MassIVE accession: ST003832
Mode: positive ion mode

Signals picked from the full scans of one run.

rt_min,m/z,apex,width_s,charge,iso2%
3.20,398.145,1.4e5,15,-,-
3.20,129.035,1.3e5,15,-,-
3.20,231.067,1.1e5,17,-,-
3.20,159.046,1.0e5,18,-,-
3.20,247.061,8.3e4,63,-,-
3.20,404.101,8.2e4,17,-,-
3.20,141.035,7.7e4,23,-,-
3.20,177.056,6.7e4,26,-,-
3.20,773.622,5.9e4,26,-,-
3.23,311.073,3.2e5,27,-,-
3.23,275.087,2.1e5,36,-,-
3.23,567.135,2.1e5,35,-,-
3.23,232.081,1.4e5,52,-,-
3.23,342.134,1.2e5,26,-,-
3.23,347.054,1.1e5,12,-,-
3.23,633.124,1.0e5,24,-,-
3.23,226.092,7.7e4,35,-,-
3.23,202.090,6.2e4,21,-,-
3.23,187.108,6.1e4,15,-,-
3.25,512.159,1.7e5,23,-,-
3.25,207.074,8.0e4,20,-,-
3.25,193.002,6.8e4,63,-,-
3.28,188.019,1.1e5,23,-,-
3.30,395.146,3.8e5,20,-,-
3.30,397.113,3.7e5,29,-,-
3.30,178.071,3.0e5,36,-,-
3.30,318.087,1.6e5,21,-,-
3.30,146.118,1.5e5,30,-,-
3.30,358.079,1.3e5,24,-,-
3.30,201.056,1.2e5,24,-,-
3.30,409.126,1.0e5,33,-,-
3.30,372.130,9.7e4,14,-,-
3.30,118.050,9.5e4,29,-,-
3.30,137.071,9.0e4,32,-,-
3.30,347.144,8.0e4,12,-,-
3.30,270.315,6.0e4,40,-,-
3.30,485.092,5.6e4,11,-,-
3.33,202.071,4.5e5,30,-,-
3.33,169.061,4.2e5,41,-,-
3.33,95.060,3.7e5,26,-,-
3.33,167.082,3.6e5,36,-,-
3.33,222.097,3.4e5,30,-,-
3.33,458.093,3.1e5,43,-,-
3.33,152.071,2.5e5,29,-,-
3.33,403.065,2.3e5,44,-,-
3.33,160.060,2.1e5,51,-,-
3.33,454.099,1.1e5,47,-,-
3.33,271.044,1.1e5,33,-,-
3.33,661.120,7.5e4,52,-,-
3.33,375.049,7.3e4,15,-,-
3.33,142.086,5.9e4,11,-,-
3.33,196.126,5.4e4,8,-,-
3.35,214.071,3.5e5,35,-,-
3.35,497.189,1.1e5,27,-,-
3.35,394.150,8.9e4,14,-,-
3.35,149.071,8.2e4,26,-,-
3.35,240.071,7.7e4,24,-,-
3.35,371.125,7.7e4,9,-,-
3.35,164.092,7.6e4,38,-,-
3.35,432.097,6.1e4,18,-,-
3.35,128.071,5.9e4,17,-,-
3.38,245.077,2.3e5,29,-,-
3.38,457.097,1.6e5,39,-,-
3.38,439.136,1.3e5,35,-,-
3.38,451.137,1.1e5,15,-,-
3.38,616.131,6.8e4,8,-,-
3.38,185.084,5.1e4,17,-,-
3.40,219.097,2.0e5,33,-,-
3.40,399.112,2.0e5,29,-,-
3.40,101.071,1.4e5,54,-,-
3.40,486.089,1.3e5,48,-,-
3.40,142.050,1.2e5,33,-,-
3.40,176.092,8.3e4,54,-,-
3.40,509.190,6.5e4,15,-,-
3.40,360.079,6.4e4,11,-,-
3.40,360.109,6.2e4,11,-,-
3.40,402.069,6.1e4,15,-,-
3.40,273.060,4.5e4,8,-,-
3.43,259.062,8.3e4,30,-,-
3.43,459.095,6.7e4,26,-,-
3.43,455.131,6.3e4,12,-,-
3.43,113.075,5.2e4,8,-,-
3.45,131.034,7.0e4,23,-,-
3.45,207.017,6.8e4,30,-,-
3.48,271.074,3.8e5,34,1,-
3.48,288.076,1.1e5,15,-,-
3.48,75.055,5.7e4,29,-,-
3.48,766.571,5.6e4,14,-,-
3.50,174.076,1.7e5,69,-,-
3.50,168.066,1.5e5,30,-,-
3.50,260.076,9.7e4,84,-,-
3.50,463.049,8.6e4,35,-,-
3.50,156.065,7.6e4,45,-,-
3.50,212.164,5.4e4,14,-,-
3.50,145.986,5.3e4,14,-,-
3.53,289.072,3.5e5,18,-,-
3.53,231.097,2.2e5,36,-,-
3.53,186.076,2.1e5,57,-,-
3.53,90.091,8.0e4,142,-,-
3.60,280.102,9.6e4,73,-,-
